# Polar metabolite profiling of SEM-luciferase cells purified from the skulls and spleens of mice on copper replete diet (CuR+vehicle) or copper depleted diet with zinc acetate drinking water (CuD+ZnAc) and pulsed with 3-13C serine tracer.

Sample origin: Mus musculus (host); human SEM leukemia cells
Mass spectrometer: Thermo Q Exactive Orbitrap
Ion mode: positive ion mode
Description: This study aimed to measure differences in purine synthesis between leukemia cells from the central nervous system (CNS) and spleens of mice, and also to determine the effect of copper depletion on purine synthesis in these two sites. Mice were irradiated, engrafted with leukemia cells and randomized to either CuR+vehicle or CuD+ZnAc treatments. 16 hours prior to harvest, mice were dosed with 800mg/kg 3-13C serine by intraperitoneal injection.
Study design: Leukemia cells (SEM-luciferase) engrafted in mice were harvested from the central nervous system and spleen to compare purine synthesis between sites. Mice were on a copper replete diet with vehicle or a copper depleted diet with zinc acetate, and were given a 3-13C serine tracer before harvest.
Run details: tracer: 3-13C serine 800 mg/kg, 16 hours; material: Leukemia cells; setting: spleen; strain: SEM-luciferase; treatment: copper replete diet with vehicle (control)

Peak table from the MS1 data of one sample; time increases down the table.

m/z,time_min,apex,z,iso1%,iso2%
198.042,6.46,4.1e5,-,-,-
156.149,6.46,3.2e5,-,-,-
192.086,6.46,2.6e5,-,-,-
658.475,6.46,2.4e5,-,-,-
155.106,6.46,2.1e5,-,-,-
180.068,6.46,1.8e5,-,-,-
138.048,6.46,1.5e5,-,-,-
703.541,6.48,5.8e5,1,56,-
195.122,6.48,5.8e5,-,-,-
102.091,6.48,4.5e5,-,-,-
438.195,6.48,3.3e5,-,-,-
103.038,6.48,3.1e5,-,-,-
417.223,6.48,2.9e5,-,-,-
345.065,6.48,2.8e5,-,-,-
426.346,6.48,2.8e5,-,-,-
85.028,6.48,2.8e5,-,-,-
461.180,6.48,2.5e5,-,-,-
313.131,6.48,2.5e5,-,-,-
330.152,6.48,2.4e5,-,-,-
479.146,6.48,2.3e5,-,-,-
150.112,6.48,2.2e5,-,-,-
746.533,6.48,2.2e5,-,-,-
220.115,6.48,1.4e5,-,-,-
307.054,6.50,1.2e6,1,16,-
371.094,6.50,1.1e6,1,25,-
85.076,6.50,1.0e6,-,-,-
198.075,6.50,7.2e5,-,-,-
294.072,6.50,4.3e5,-,-,-
812.581,6.50,4.2e5,1,47,-
248.118,6.50,3.8e5,-,-,-
342.087,6.50,2.6e5,-,-,-
750.526,6.50,2.4e5,-,-,-
368.297,6.50,1.7e5,-,-,-
344.165,6.50,1.7e5,-,-,-
242.170,6.50,1.4e5,-,-,-
162.121,6.51,1.3e6,-,-,-
162.123,6.51,8.4e5,-,-,-
162.099,6.51,8.4e5,-,-,-
162.127,6.51,5.3e5,-,-,-
275.066,6.51,4.4e5,-,-,-
174.997,6.51,3.0e5,-,-,-
486.326,6.51,2.9e5,-,-,-
424.066,6.51,1.8e5,-,-,-
744.521,6.51,1.7e5,-,-,-
256.221,6.51,1.5e5,-,-,-
159.148,6.51,1.4e5,-,-,-
144.101,6.53,4.9e5,-,-,-
147.114,6.53,3.6e5,-,-,-
400.284,6.53,3.6e5,-,-,-
385.054,6.53,2.8e5,-,-,-
165.113,6.53,2.1e5,-,-,-
179.063,6.53,1.5e5,-,-,-
162.057,6.55,1.0e6,-,-,-
518.223,6.55,4.0e5,-,-,-
243.103,6.55,3.6e5,-,-,-
665.430,6.55,3.4e5,-,-,-
720.556,6.55,2.4e5,-,-,-
442.338,6.55,2.3e5,-,-,-
763.566,6.55,2.0e5,-,-,-
440.917,6.57,7.3e5,-,-,-
458.281,6.57,3.6e5,-,-,-
435.194,6.57,3.1e5,-,-,-
227.180,6.57,3.0e5,-,-,-
411.355,6.57,3.0e5,-,-,-
501.360,6.57,2.9e5,-,-,-
193.001,6.57,2.2e5,-,-,-
119.085,6.57,1.8e5,-,-,-
274.179,6.59,6.6e5,-,-,-
428.359,6.59,6.0e5,1,39,-
162.097,6.59,3.6e5,-,-,-
198.148,6.59,3.1e5,-,-,-
252.084,6.59,2.7e5,-,-,-
188.127,6.59,2.0e5,-,-,-
240.104,6.59,1.8e5,-,-,-
168.076,6.59,1.6e5,-,-,-
209.011,6.59,1.4e5,-,-,-
136.111,6.59,1.3e5,-,-,-
89.115,6.61,9.1e5,-,-,-
407.088,6.61,6.9e5,1,29,-
276.186,6.61,3.8e5,-,-,-
98.096,6.61,2.9e5,-,-,-
214.030,6.61,2.2e5,-,-,-
150.026,6.61,2.0e5,-,-,-
309.029,6.61,1.5e5,-,-,-
439.356,6.61,1.4e5,-,-,-
87.091,6.61,1.3e5,-,-,-
249.102,6.63,1.0e6,-,-,-
236.009,6.63,8.1e5,-,-,-
182.164,6.63,4.0e5,-,-,-
213.121,6.65,8.6e5,-,-,-
234.093,6.65,6.9e5,-,-,-
277.080,6.65,3.8e5,-,-,-
114.110,6.65,2.1e5,-,-,-
158.117,6.65,1.6e5,-,-,-
128.953,6.65,1.5e5,-,-,-
751.529,6.65,1.4e5,-,-,-
116.037,6.65,1.4e5,-,-,-
142.085,6.65,1.3e5,-,-,-
533.354,6.67,2.2e5,-,-,-
370.312,6.67,1.8e5,-,-,-
186.148,6.67,1.5e5,-,-,-
244.123,6.69,5.6e5,-,-,-
424.341,6.69,2.0e5,-,-,-
158.080,6.69,2.0e5,-,-,-
342.087,6.69,1.7e5,-,-,-
597.936,6.69,1.6e5,-,-,-
255.201,6.69,1.6e5,-,-,-
137.065,6.69,1.4e5,-,-,-
142.122,6.69,1.4e5,-,-,-
112.086,6.71,1.1e6,-,-,-
247.123,6.71,8.4e5,-,-,-
412.367,6.71,8.1e5,1,33,-
73.076,6.71,7.2e5,-,-,-
228.083,6.71,6.9e5,-,-,-
185.091,6.71,5.9e5,-,-,-
122.071,6.71,4.3e5,-,-,-
140.081,6.71,3.9e5,-,-,-
137.081,6.71,3.9e5,-,-,-
165.086,6.71,3.3e5,-,-,-
118.081,6.71,3.2e5,-,-,-
236.993,6.71,2.3e5,-,-,-
185.164,6.71,2.3e5,-,-,-
113.070,6.71,2.2e5,-,-,-
359.237,6.71,1.7e5,-,-,-
260.178,6.71,1.4e5,-,-,-
186.075,6.73,4.9e5,-,-,-
112.075,6.73,2.6e5,-,-,-
110.071,6.73,2.5e5,-,-,-
101.107,6.73,2.2e5,-,-,-
166.097,6.73,2.1e5,-,-,-
289.984,6.73,1.9e5,-,-,-
135.101,6.73,1.8e5,-,-,-
160.180,6.73,1.4e5,-,-,-
280.093,6.73,1.3e5,-,-,-
386.143,6.73,1.3e5,-,-,-
252.102,6.74,6.7e5,-,-,-
214.069,6.74,3.6e5,-,-,-
127.050,6.74,2.5e5,-,-,-
188.034,6.74,2.4e5,-,-,-
207.016,6.74,2.4e5,-,-,-
118.122,6.74,1.8e5,-,-,-
210.059,6.74,1.7e5,-,-,-
375.073,6.74,1.6e5,-,-,-
203.065,6.76,1.4e6,-,-,-
75.055,6.76,4.4e5,-,-,-
709.930,6.76,2.7e5,-,-,-
288.157,6.76,2.3e5,-,-,-
290.259,6.76,2.2e5,-,-,-
365.089,6.76,2.1e5,-,-,-
243.044,6.76,1.4e5,-,-,-
147.022,6.78,5.6e5,-,-,-
85.076,6.78,5.1e5,-,-,-
149.026,6.78,4.7e5,-,-,-
461.332,6.78,3.5e5,-,-,-
237.191,6.78,2.3e5,-,-,-
247.160,6.78,2.2e5,-,-,-
445.952,6.78,1.6e5,-,-,-
244.088,6.78,1.2e5,-,-,-
204.085,6.80,1.3e6,-,-,-
203.102,6.80,5.7e5,-,-,-
832.084,6.80,3.5e5,-,-,-
118.082,6.80,2.5e5,-,-,-
167.044,6.80,2.5e5,-,-,-
180.101,6.80,2.1e5,-,-,-
280.153,6.80,1.8e5,-,-,-
242.170,6.80,1.5e5,-,-,-
380.318,6.80,1.4e5,-,-,-
142.049,6.80,1.4e5,-,-,-
246.175,6.82,6.2e5,-,-,-
185.055,6.82,4.9e5,-,-,-
344.074,6.82,4.2e5,-,-,-
334.027,6.82,3.0e5,-,-,-
172.066,6.82,2.8e5,-,-,-
358.351,6.82,2.2e5,-,-,-
272.118,6.82,2.0e5,-,-,-
116.076,6.82,1.9e5,-,-,-
144.157,6.82,1.7e5,-,-,-
250.982,6.82,1.7e5,-,-,-
136.112,6.82,1.6e5,-,-,-
329.952,6.82,1.4e5,-,-,-
141.138,6.84,9.1e5,-,-,-
162.076,6.84,4.5e5,-,-,-
688.951,6.84,1.7e5,-,-,-
171.089,6.84,1.6e5,-,-,-
350.105,6.88,3.2e5,-,-,-
560.009,6.88,2.8e5,-,-,-
631.955,6.88,1.9e5,-,-,-
112.086,6.90,1.4e6,-,-,-
73.076,6.90,1.3e6,-,-,-
811.105,6.90,1.3e6,1,36,-
98.984,6.90,1.3e6,-,-,-
101.071,6.90,8.2e5,-,-,-
97.076,6.90,7.4e5,-,-,-
483.023,6.90,5.8e5,-,-,-
140.081,6.90,5.5e5,-,-,-
125.070,6.90,5.2e5,-,-,-
151.096,6.90,4.4e5,-,-,-
113.070,6.90,3.1e5,-,-,-
116.067,6.90,2.8e5,-,-,-
141.065,6.90,2.8e5,-,-,-
